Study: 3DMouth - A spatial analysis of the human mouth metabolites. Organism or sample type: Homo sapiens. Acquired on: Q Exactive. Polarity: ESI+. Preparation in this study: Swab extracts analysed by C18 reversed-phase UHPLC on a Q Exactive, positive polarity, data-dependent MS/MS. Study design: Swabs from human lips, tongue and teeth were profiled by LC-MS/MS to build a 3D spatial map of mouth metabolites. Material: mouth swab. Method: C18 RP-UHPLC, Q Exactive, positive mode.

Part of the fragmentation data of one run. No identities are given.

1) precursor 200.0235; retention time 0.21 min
134.997 : 1000,
116.986 : 646,
98.976 : 433,
136.953 : 242,
90.948 : 234,
177.956 : 192,
153.007 : 170,
118.943 : 119,
177.980 : 95,
195.966 : 84,
108.959 : 65,
177.007 : 62,
114.092 : 56,
118.967 : 53,
175.985 : 46,
159.969 : 44,
158.012 : 43

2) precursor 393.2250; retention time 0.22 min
393.224 : 1000,
149.023 : 736,
150.029 : 399,
112.087 : 199,
259.160 : 183,
120.082 : 167,
322.194 : 121,
217.137 : 95,
157.111 : 94,
376.204 : 92,
151.030 : 80,
167.036 : 46,
244.147 : 45,
237.126 : 43,
305.164 : 40,
323.195 : 39,
87.045 : 36,
329.182 : 36,
140.083 : 36,
304.180 : 32,
133.087 : 31,
89.061 : 30

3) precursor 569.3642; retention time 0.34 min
114.092 : 1000,
289.212 : 985,
158.118 : 885,
245.186 : 261,
290.215 : 146,
159.121 : 63,
115.095 : 57

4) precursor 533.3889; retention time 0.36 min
114.092 : 1000,
289.212 : 762,
158.118 : 585,
245.186 : 376,
290.215 : 144,
115.095 : 68,
246.189 : 56,
159.121 : 54

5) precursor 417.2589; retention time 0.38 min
158.118 : 1000,
114.092 : 688,
173.081 : 396,
417.260 : 335,
329.138 : 323,
167.123 : 301,
289.212 : 125,
159.121 : 101,
155.070 : 74,
330.142 : 53,
174.084 : 46,
373.165 : 46,
176.129 : 46,
111.044 : 45,
115.095 : 43

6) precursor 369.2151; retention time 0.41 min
238.120 : 1000,
176.128 : 789,
158.118 : 314,
289.212 : 299,
240.117 : 290,
202.144 : 269,
369.215 : 202,
114.092 : 175,
239.124 : 134,
194.094 : 102,
177.131 : 77,
290.215 : 53

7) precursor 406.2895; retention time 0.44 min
289.212 : 1000,
158.118 : 846,
114.092 : 325,
290.216 : 183,
159.121 : 88

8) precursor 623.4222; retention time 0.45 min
289.212 : 1000,
158.120 : 581,
114.093 : 234,
290.216 : 161

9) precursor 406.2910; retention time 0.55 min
289.212 : 1000,
158.118 : 902,
114.092 : 328,
290.215 : 214,
159.123 : 94,
289.181 : 55,
389.188 : 46

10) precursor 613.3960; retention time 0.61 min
289.212 : 1000,
158.118 : 800,
114.092 : 277,
290.216 : 163

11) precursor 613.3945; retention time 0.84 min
289.212 : 1000,
158.118 : 808,
114.092 : 249,
290.216 : 141

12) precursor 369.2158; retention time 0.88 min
238.120 : 1000,
176.128 : 919,
158.120 : 515,
114.092 : 430,
289.211 : 316,
240.122 : 286,
202.147 : 222,
293.052 : 158,
239.125 : 144,
197.030 : 98,
177.133 : 60,
194.096 : 58,
125.017 : 50,
275.042 : 49,
268.268 : 46,
183.016 : 44,
317.204 : 43,
353.772 : 43
